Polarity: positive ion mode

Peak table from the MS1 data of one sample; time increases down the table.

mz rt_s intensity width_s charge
512.231 879 2.3e1 11 -
1023.441 879 2.2e1 7 -
508.476 879 1.8e1 4 -
1021.438 880 4.4e1 9 -
313.267 880 3.8e1 5 -
245.881 880 2.4e1 9 -
554.559 880 2.0e1 6 -
502.219 880 2.5e1 10 -
988.508 880 2.1e1 6 -
687.108 880 2.0e1 7 -
271.597 880 2.0e1 4 -
739.191 880 1.8e1 5 -
302.971 881 2.1e1 5 -
520.476 881 1.6e1 3 -
536.184 881 1.6e1 8 -
483.263 881 6.5e1 7 -
141.978 881 4.3e1 3 -
685.112 881 3.1e1 12 -
142.991 881 2.0e1 15 -
568.568 881 1.6e1 4 -
531.375 881 1.5e1 4 -
668.332 882 6.9e1 4 -
588.237 882 6.0e1 3 2
724.360 882 6.0e1 3 -
388.137 882 5.6e1 2 -
639.117 882 5.5e1 10 -
1141.535 882 3.2e1 4 -
1102.523 882 3.1e1 3 -
656.339 882 2.8e1 3 -
369.122 882 1.8e1 3 -
608.606 882 1.6e1 4 -
987.490 882 3.4e1 5 -
389.134 882 3.1e1 3 -
1022.449 882 2.6e1 5 -
947.501 882 2.1e1 6 -
564.536 883 1.8e1 5 -
754.501 883 4.8e1 3 -
290.603 883 3.7e1 3 -
622.620 883 1.9e1 7 -
624.312 883 1.5e1 4 -
520.464 883 1.4e1 4 -
271.595 884 2.5e1 3 -
633.413 884 2.2e1 5 -
566.545 884 1.4e1 6 -
286.906 884 1.2e1 4 -
354.337 884 5.3e1 4 -
511.215 884 3.6e1 4 -
243.885 885 4.5e1 6 -
727.461 885 2.7e1 5 -
987.508 885 2.6e1 6 -
291.609 885 2.1e1 9 -
271.093 885 5.4e1 8 -
639.103 885 3.2e1 4 -
967.541 885 2.6e1 3 -
562.520 885 1.9e1 4 -
510.483 885 1.9e1 5 -
582.570 885 1.8e1 4 -
521.211 886 1.8e1 9 -
483.269 886 5.3e1 5 -
270.593 886 3.1e1 5 -
578.192 886 2.5e1 4 -
687.116 886 2.2e1 14 -
494.464 886 2.1e1 6 -
182.187 886 1.4e1 4 -
508.462 887 2.0e1 6 -
594.589 887 1.9e1 4 -
182.963 887 3.5e1 9 -
732.432 887 2.2e1 5 -
566.554 887 1.8e1 4 -
538.534 887 1.6e1 6 -
478.444 888 1.3e1 2 -
754.513 888 1.2e1 3 -
639.118 888 4.1e1 10 -
507.261 888 3.8e1 5 -
290.606 888 3.8e1 6 -
143.961 889 6.7e1 8 -
241.885 889 1.7e1 3 -
576.539 889 1.9e1 3 -
492.460 889 1.3e1 6 -
113.014 890 3.6e1 10 -
610.609 890 2.0e1 9 -
182.184 890 1.6e1 5 -
467.266 890 5.1e1 14 -
115.967 890 2.7e1 9 -
927.233 890 1.3e1 8 -
546.492 890 1.2e1 5 -
873.507 891 3.3e1 4 -
552.538 891 1.9e1 5 -
520.492 891 1.5e1 4 -
572.509 891 1.3e1 2 -
223.984 891 2.2e1 5 -
454.222 891 2.0e1 5 -
304.969 891 1.7e1 4 -
506.464 891 1.6e1 4 -
504.437 891 1.3e1 5 -
623.618 891 1.2e1 5 -
606.583 892 3.1e1 4 -
641.110 892 2.4e1 8 -
492.440 892 1.6e1 7 -
596.603 892 1.2e1 3 -
112.517 892 4.6e1 42 -
566.546 892 2.6e1 4 -
550.514 892 2.1e1 8 -
537.185 892 2.0e1 5 -
620.594 892 1.9e1 4 -
565.532 892 1.4e1 4 -
246.879 893 1.2e1 3 -
145.953 893 3.6e1 13 -
578.551 893 2.1e1 3 -
568.574 893 1.8e1 5 -
101.508 893 1.6e1 3 -
508.272 893 1.3e1 5 -
543.200 894 3.1e1 10 -
146.978 894 1.5e1 2 -
140.996 894 5.7e1 17 -
632.588 894 2.0e1 4 -
469.438 894 1.3e1 5 -
113.013 895 4.7e1 4 -
542.195 895 3.1e1 6 -
265.250 895 2.9e1 2 -
636.619 895 2.0e1 9 -
548.506 895 2.8e1 9 -
562.531 895 2.3e1 5 -
145.957 896 3.6e1 5 -
550.532 896 2.2e1 6 -
594.593 896 1.8e1 4 -
602.559 896 1.8e1 4 -
364.337 896 1.2e1 3 -
650.639 897 1.9e1 4 -
632.598 897 1.7e1 7 -
522.497 897 2.3e1 4 -
520.472 898 2.3e1 5 -
582.218 898 1.6e1 7 -
560.519 898 1.8e1 4 -
313.901 898 1.7e1 7 -
536.507 899 2.7e1 4 -
594.583 899 2.0e1 4 -
538.517 899 2.0e1 5 -
621.597 899 1.6e1 5 -
484.490 899 1.5e1 5 -
580.559 899 1.8e1 6 -
583.587 899 1.3e1 6 -
286.905 900 1.9e1 4 -
395.357 900 3.3e1 3 -
223.987 900 3.3e1 10 -
453.775 900 3.2e1 6 -
380.333 900 2.2e1 12 -
539.517 900 1.5e1 7 -
579.546 900 1.3e1 6 -
355.339 901 6.8e1 6 -
539.185 901 5.1e1 9 -
552.531 901 2.2e1 5 -
590.556 901 2.1e1 4 -
658.613 901 1.6e1 4 -
666.664 901 1.4e1 5 -
584.487 901 1.2e1 3 -
506.250 901 1.9e1 5 -
158.969 901 1.7e1 7 -
399.390 902 5.2e1 8 1
652.651 902 1.7e1 4 -
605.579 902 1.5e1 6 -
679.412 902 1.5e1 7 -
544.481 902 1.3e1 7 -
263.235 902 4.9e1 4 -
302.977 902 4.4e1 6 -
552.541 902 2.2e1 4 -
291.617 902 1.7e1 5 -
454.395 903 4.3e1 7 -
660.633 903 2.1e1 8 -
314.275 903 5.9e1 19 -
449.259 903 4.1e1 9 -
117.960 903 2.2e1 8 -
103.954 903 1.5e1 4 -
670.632 903 1.4e1 4 -
525.502 903 1.1e1 5 -
101.070 904 5.7e1 21 -
554.555 904 2.5e1 8 -
492.448 904 1.9e1 4 -
186.977 904 5.4e1 13 -
142.992 904 3.4e1 5 -
620.592 904 2.8e1 3 -
592.562 904 2.7e1 4 -
523.509 904 1.4e1 5 -
735.450 905 6.2e1 4 -
524.507 905 3.5e1 7 -
632.588 905 2.4e1 5 -
662.639 905 2.2e1 5 -
588.532 905 2.0e1 9 -
542.556 905 1.6e1 5 -
302.971 905 3.9e1 3 -
552.551 905 3.6e1 4 -
110.018 905 2.7e1 8 -
241.880 905 2.0e1 4 -
494.807 905 1.7e1 6 -
486.273 905 1.6e1 3 -
457.357 905 1.5e1 5 -
551.535 905 1.3e1 3 -
526.525 906 2.4e1 6 -
138.978 906 3.3e1 9 -
534.490 906 3.2e1 4 -
546.494 906 2.2e1 12 -
560.522 906 1.8e1 7 -
113.517 906 1.6e1 5 -
140.994 907 7.0e1 10 -
182.964 907 6.0e1 17 -
730.502 907 3.4e1 7 -
505.239 907 3.3e1 3 -
622.622 907 2.6e1 7 -
641.131 907 2.2e1 3 -
286.906 907 2.0e1 6 -
256.915 907 1.8e1 5 -
167.981 907 1.7e1 8 -
991.545 907 1.5e1 3 -
603.574 907 1.4e1 3 -
467.269 907 5.5e1 12 -
145.956 907 4.9e1 12 -
144.982 907 4.8e1 12 -
186.980 908 6.9e1 19 -
735.462 908 6.1e1 8 1
631.588 908 1.4e1 5 -
508.263 908 5.0e1 21 -
245.879 908 4.6e1 7 -
302.979 908 3.4e1 6 -
596.604 908 1.9e1 4 -
582.217 908 1.7e1 5 -
113.964 908 1.6e1 5 -
485.284 909 5.5e1 10 -
543.191 909 4.2e1 10 -
560.504 909 2.7e1 15 -
682.143 909 2.1e1 6 -
678.663 909 1.2e1 3 -
449.261 909 3.3e1 13 -
239.234 909 1.4e1 5 -
543.201 910 4.2e1 7 -
620.605 910 2.8e1 5 -
532.467 910 2.6e1 6 1
567.555 910 2.4e1 4 -
572.482 910 2.0e1 4 -
156.993 910 1.8e1 6 -
609.609 910 1.7e1 5 -
536.507 910 3.6e1 5 -
512.519 910 2.1e1 5 -
102.507 910 1.7e1 4 -
311.252 910 1.5e1 4 -
622.611 911 3.3e1 7 -
526.513 911 3.0e1 5 -
103.958 911 2.2e1 8 -
629.175 911 1.5e1 4 -
580.567 911 3.7e1 6 -
522.496 911 3.4e1 5 -
505.242 911 3.1e1 13 -
582.584 911 2.3e1 3 -
638.636 911 2.3e1 5 -
553.540 911 1.7e1 9 -
530.339 911 1.7e1 5 -
101.967 911 1.6e1 9 -
692.680 911 1.6e1 7 -
670.631 911 1.4e1 4 -
687.132 911 1.3e1 2 -
113.515 911 1.2e1 4 -
115.965 912 5.6e1 39 -
576.540 912 3.0e1 12 -
590.561 912 2.9e1 6 -
146.981 912 2.6e1 6 -
529.239 912 1.2e1 4 -
485.280 912 4.5e1 8 -
380.338 912 2.6e1 7 -
672.616 912 1.9e1 4 -
666.635 912 1.8e1 4 -
304.968 912 1.5e1 6 -
165.989 913 4.4e1 29 -
550.519 913 3.6e1 6 -
165.993 913 4.2e1 8 -
536.512 913 4.0e1 3 -
578.552 913 3.9e1 12 1
564.548 913 3.3e1 4 -
551.532 913 2.0e1 8 -
594.591 914 3.1e1 6 -
381.208 914 3.0e1 4 -
604.581 914 2.6e1 4 -
110.019 914 2.4e1 15 -
600.397 914 1.9e1 4 -
523.492 914 1.6e1 7 -
452.397 914 1.4e1 4 -
645.588 914 1.3e1 5 -
223.989 914 4.3e1 26 -
564.535 914 3.1e1 5 -
520.472 914 2.6e1 6 -
540.539 914 2.5e1 4 -
632.598 914 2.5e1 5 -
450.264 914 1.8e1 5 -
661.644 914 1.4e1 4 -
167.985 914 1.2e1 6 -
596.596 915 3.2e1 5 -
286.906 915 2.1e1 4 -
647.622 915 1.6e1 6 -
687.117 915 1.4e1 3 -
113.519 915 1.4e1 9 -
497.466 915 1.2e1 5 -
100.012 915 5.7e1 20 -
284.912 915 4.2e1 15 -
245.884 915 3.7e1 7 -
526.523 915 3.0e1 7 -
602.565 915 2.6e1 7 -
650.638 915 2.2e1 11 -
677.663 915 1.2e1 4 -
145.954 916 5.6e1 5 -
566.548 916 5.4e1 10 -
634.611 916 2.7e1 5 -
542.199 916 2.3e1 9 -
674.642 916 2.0e1 5 -
137.962 916 1.4e1 3 -
422.372 916 1.2e1 4 -
138.979 916 3.9e1 6 -
539.527 916 3.0e1 7 -
576.533 916 2.5e1 4 -
498.491 916 2.5e1 7 -
546.503 916 2.2e1 6 -
593.564 916 2.0e1 2 -
103.953 916 1.9e1 8 -
619.596 916 1.7e1 4 -
369.306 916 1.5e1 4 -
686.666 916 1.2e1 3 -
508.486 917 3.5e1 8 -
552.530 917 3.4e1 4 -
114.014 917 3.1e1 12 -
590.545 917 2.8e1 8 -
829.493 917 2.6e1 3 1
182.190 917 1.9e1 7 -
525.513 917 1.7e1 5 -
453.778 917 3.9e1 16 -
142.991 917 3.9e1 33 -
574.526 917 2.9e1 8 -
302.974 917 2.3e1 5 -
588.544 918 2.9e1 5 -
520.480 918 2.8e1 9 -
591.559 918 2.1e1 8 -
637.633 918 2.0e1 7 -
631.595 918 1.7e1 5 -
577.562 918 1.5e1 4 -
589.232 918 5.4e1 5 -
622.616 918 3.9e1 2 -
535.491 918 2.2e1 7 -
537.514 918 2.2e1 5 -
662.645 918 2.1e1 4 -
547.491 918 1.7e1 10 -
497.497 918 1.3e1 3 -
145.958 919 5.2e1 4 -
100.959 919 2.8e1 20 -
110.016 919 2.4e1 12 -
125.967 919 1.8e1 3 -
678.656 919 1.6e1 5 -
207.015 919 1.2e1 3 -
562.521 919 4.1e1 9 -
522.493 919 3.3e1 2 -
546.489 919 2.8e1 4 -
565.541 919 2.4e1 8 -
494.799 919 2.3e1 14 -
158.962 919 1.4e1 4 -
665.654 919 1.3e1 7 -
100.011 920 5.6e1 26 -
636.625 920 4.2e1 8 -
453.783 920 3.7e1 9 -
182.184 920 1.3e1 7 -
578.556 920 4.9e1 7 -
589.240 920 3.9e1 5 -
650.649 920 2.6e1 3 -
605.568 920 2.1e1 5 -
675.632 920 1.8e1 4 -
692.696 920 1.8e1 3 -
555.555 920 1.7e1 5 -
599.545 920 1.2e1 4 -
111.275 920 1.2e1 4 -
582.204 921 6.8e1 5 -
576.540 921 4.4e1 4 -
101.506 921 4.1e1 37 -
568.183 921 3.8e1 3 -
620.607 921 3.4e1 8 -
569.178 921 2.4e1 3 -
447.251 921 2.4e1 6 -
715.182 921 1.8e1 4 -
518.457 921 1.8e1 5 -
555.161 921 1.7e1 3 -
592.260 921 4.2e1 10 -
608.604 921 3.9e1 5 -
596.597 921 2.8e1 5 -
662.654 921 2.8e1 3 -
584.472 921 2.2e1 3 -
156.989 921 2.2e1 9 -
550.518 922 4.5e1 4 -
510.491 922 4.3e1 5 -
634.622 922 4.2e1 4 -
481.302 922 2.4e1 5 -
603.545 922 2.3e1 8 -
598.486 922 1.8e1 3 -
102.130 922 1.2e1 9 -
144.982 922 6.5e1 18 -
546.497 922 3.1e1 6 -
660.630 922 2.7e1 4 -
336.321 922 1.8e1 6 -
